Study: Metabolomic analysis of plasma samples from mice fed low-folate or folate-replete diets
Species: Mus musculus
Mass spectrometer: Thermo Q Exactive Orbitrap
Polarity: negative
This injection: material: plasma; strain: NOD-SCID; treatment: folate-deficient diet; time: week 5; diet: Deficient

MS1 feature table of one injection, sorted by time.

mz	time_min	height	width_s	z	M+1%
910.559	1.58	1.9e5	14	-	-
577.486	1.58	1.7e5	15	-	-
367.359	1.58	1.5e5	12	-	-
91.178	1.58	1.3e5	8	-	-
531.443	1.58	1.2e5	12	-	-
672.275	1.58	1.1e5	12	-	-
502.399	1.58	1.1e5	6	-	-
96.399	1.58	1.1e5	7	-	-
553.427	1.58	1.0e5	5	-	-
501.766	1.58	1.0e5	9	-	-
605.408	1.58	9.7e4	10	-	-
602.448	1.58	7.0e4	10	-	-
717.300	1.58	6.8e4	5	-	-
498.931	1.58	6.5e4	6	-	-
500.252	1.58	5.1e4	6	-	-
449.250	1.58	5.1e4	7	-	-
425.259	1.58	4.6e4	6	-	-
339.328	1.60	2.3e5	15	-	-
516.289	1.60	2.1e5	10	-	-
536.505	1.60	2.1e5	15	-	-
96.288	1.60	2.0e5	15	-	-
365.343	1.60	1.8e5	10	-	-
573.454	1.60	1.7e5	10	-	-
780.559	1.60	1.7e5	24	-	-
723.497	1.60	1.6e5	22	-	-
890.560	1.60	1.5e5	10	1	51
300.255	1.60	1.5e5	12	-	-
441.254	1.60	1.4e5	13	-	-
310.275	1.60	1.3e5	8	-	-
899.571	1.60	1.3e5	13	-	-
287.733	1.60	1.2e5	7	-	-
588.468	1.60	1.1e5	9	-	-
94.180	1.60	1.0e5	8	-	-
770.512	1.60	9.3e4	9	-	-
578.271	1.60	8.6e4	9	-	-
854.597	1.60	7.5e4	13	-	-
296.260	1.62	2.3e5	8	-	-
695.469	1.62	2.0e5	16	-	-
871.541	1.62	1.8e5	21	-	-
475.380	1.62	1.7e5	17	-	-
98.396	1.62	1.6e5	16	-	-
503.412	1.62	1.6e5	9	-	-
337.206	1.62	1.5e5	16	-	-
533.458	1.62	1.5e5	13	-	-
823.585	1.62	1.3e5	36	-	-
912.573	1.62	1.2e5	13	-	-
519.406	1.62	1.1e5	13	-	-
804.555	1.62	1.1e5	13	-	-
93.621	1.64	2.7e5	14	-	-
740.526	1.64	2.7e5	18	1	55
473.364	1.64	2.5e5	20	-	-
90.952	1.64	2.2e5	20	-	-
397.227	1.64	2.1e5	13	-	-
236.179	1.64	1.5e5	14	-	-
93.732	1.64	1.4e5	14	-	-
802.567	1.64	1.3e5	6	-	-
335.297	1.64	1.2e5	12	-	-
826.564	1.64	1.2e5	7	-	-
485.280	1.64	1.1e5	6	-	-
96.399	1.64	1.0e5	7	-	-
109.041	1.64	9.5e4	64	-	-
93.956	1.64	6.5e4	14	-	-
527.411	1.64	6.4e4	10	-	-
297.281	1.66	3.0e5	14	-	-
445.333	1.66	2.9e5	18	-	-
721.483	1.66	2.7e5	9	1	52
501.396	1.66	2.6e5	14	-	-
94.069	1.66	2.5e5	12	-	-
725.514	1.66	2.2e5	31	-	-
357.281	1.66	2.1e5	10	-	-
499.380	1.66	2.1e5	17	-	-
794.560	1.66	2.0e5	37	-	-
308.297	1.66	1.9e5	24	-	-
91.178	1.66	1.8e5	8	-	-
264.210	1.66	1.8e5	13	2	41
673.484	1.66	1.8e5	17	-	-
281.373	1.66	1.8e5	7	-	-
575.471	1.66	1.7e5	20	-	-
288.239	1.66	1.6e5	21	-	-
333.280	1.66	1.3e5	21	-	-
788.526	1.66	1.2e5	14	-	-
751.554	1.66	8.0e4	7	-	-
763.517	1.68	3.2e5	18	-	-
714.512	1.68	2.7e5	21	-	-
726.515	1.68	2.1e5	25	-	-
775.552	1.68	2.0e5	14	1	48
758.572	1.68	1.7e5	15	-	-
279.355	1.68	1.6e5	9	-	-
93.845	1.68	1.5e5	20	-	-
381.233	1.68	1.3e5	13	-	-
259.200	1.68	1.3e5	17	-	-
812.550	1.68	1.2e5	15	-	-
91.064	1.68	1.1e5	13	-	-
258.242	1.68	1.1e5	9	-	-
250.145	1.68	8.1e4	5	-	-
96.286	1.68	8.1e4	10	-	-
447.349	1.70	2.9e5	14	-	-
275.202	1.70	2.7e5	9	-	-
832.576	1.70	2.3e5	20	-	-
388.156	1.70	2.1e5	14	-	-
